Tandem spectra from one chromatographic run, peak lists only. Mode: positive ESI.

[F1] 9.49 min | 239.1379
89.0593 20
89.0660 27
133.0851 33
155.0808 13
155.0914 13
197.0927 20
221.1430 6
221.1871 6
239.1355 66
239.1399 100

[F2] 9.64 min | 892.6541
834.5751 24
834.5956 48
834.6038 58
834.6160 33
892.6423 92
892.6550 100

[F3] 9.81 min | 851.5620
793.5761 64
793.5841 84
793.5960 100
793.6080 65
851.5585 33
851.5709 40

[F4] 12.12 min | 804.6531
746.5554 15
746.5709 18
746.5786 28
746.5863 67
746.5940 77
746.6056 63
746.6133 43
746.6326 25
804.6471 64
804.6551 100

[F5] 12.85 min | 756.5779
136.1240 6
369.3445 12
615.5601 12
756.5759 100
756.5836 87

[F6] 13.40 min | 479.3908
59.0613 11
59.0689 5
88.1098 11
88.1125 22
88.1178 22
89.1153 17
297.2186 5
479.3854 33
479.3916 100

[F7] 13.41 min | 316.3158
256.9590 19
299.2798 24
299.2846 38
299.2920 48
299.3042 19
316.3149 100
316.3199 76

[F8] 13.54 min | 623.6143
58.9104 6
623.6141 100

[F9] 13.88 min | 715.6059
139.1072 10
369.3388 10
369.3551 16
370.3442 16
370.3524 21
698.5563 10
715.5978 100

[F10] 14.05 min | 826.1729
787.6360 37
787.6479 44
787.6558 37
787.6637 44
808.6553 37
813.6854 44
814.6812 31
815.6776 31
826.1704 88
826.1785 100

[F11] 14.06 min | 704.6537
704.4910 12
704.5510 27
704.5585 31
704.5698 35
704.5923 19
704.6035 16
704.6260 35
704.6335 51
704.6411 44
704.6486 53
704.6560 100
704.6673 92
704.6785 81
704.6935 31

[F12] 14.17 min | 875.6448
788.6494 12
817.6339 23
875.6369 84
875.6494 100

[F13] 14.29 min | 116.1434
72.0812 1
74.0996 12
116.1446 100

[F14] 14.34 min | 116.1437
74.0994 11
116.1443 100

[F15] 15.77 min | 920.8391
920.6686 16
920.6900 22
920.7200 24
920.7758 22
920.7886 22
920.7972 59
920.8058 62
920.8187 55
920.8272 87
920.8401 100
920.8486 72
920.8615 57
920.8744 46
920.8915 26

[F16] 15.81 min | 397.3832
59.0611 9
397.3801 91
397.3857 100

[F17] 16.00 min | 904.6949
904.6381 18
904.6508 25
904.6721 50
904.6890 100
904.7018 86
904.7528 36
904.7911 22
904.8080 39
904.8208 39
904.8293 29
904.8378 36
904.8463 32
904.8548 18
904.8633 32

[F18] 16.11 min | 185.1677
84.0812 100
84.0851 100
126.0891 28
167.9749 28
185.1711 86

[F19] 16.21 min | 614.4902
597.4534 14
614.4814 100
614.4919 67
614.4989 47

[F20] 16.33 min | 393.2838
59.0687 16
149.0268 41
150.0306 25
168.0372 25
393.2793 100
393.2878 75

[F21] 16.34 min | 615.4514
571.9249 9
606.9404 9
615.4493 54
615.4599 100

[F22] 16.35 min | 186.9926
88.0220 13
104.9904 17
104.9947 22
127.9521 13
127.9553 30
145.0928 9
169.9601 69
169.9656 100
186.9904 69
186.9942 52

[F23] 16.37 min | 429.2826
59.0599 20
59.0675 20
429.2846 100

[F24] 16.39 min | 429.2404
59.0634 19
429.2440 100

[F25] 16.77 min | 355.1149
338.3393 15
355.1100 100

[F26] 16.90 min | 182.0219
121.9555 22
122.9436 34
123.0956 22
123.9703 22
139.9650 100
139.9700 77
163.9647 89
163.9683 89
163.9738 77

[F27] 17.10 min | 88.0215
88.1111 31
88.1124 79
88.1138 100
88.1151 47
88.1164 14

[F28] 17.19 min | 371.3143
59.0611 48
59.0654 84
355.0700 48
371.3136 100

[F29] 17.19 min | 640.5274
597.0469 14
640.5231 100

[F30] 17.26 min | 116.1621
72.0821 6
74.0993 100

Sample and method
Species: Homo sapiens
Preparation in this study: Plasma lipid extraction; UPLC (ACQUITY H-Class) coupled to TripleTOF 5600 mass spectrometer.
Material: plasma
Title: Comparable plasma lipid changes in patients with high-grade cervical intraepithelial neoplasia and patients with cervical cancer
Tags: Cervical cancer, Lipid metabolism
Repository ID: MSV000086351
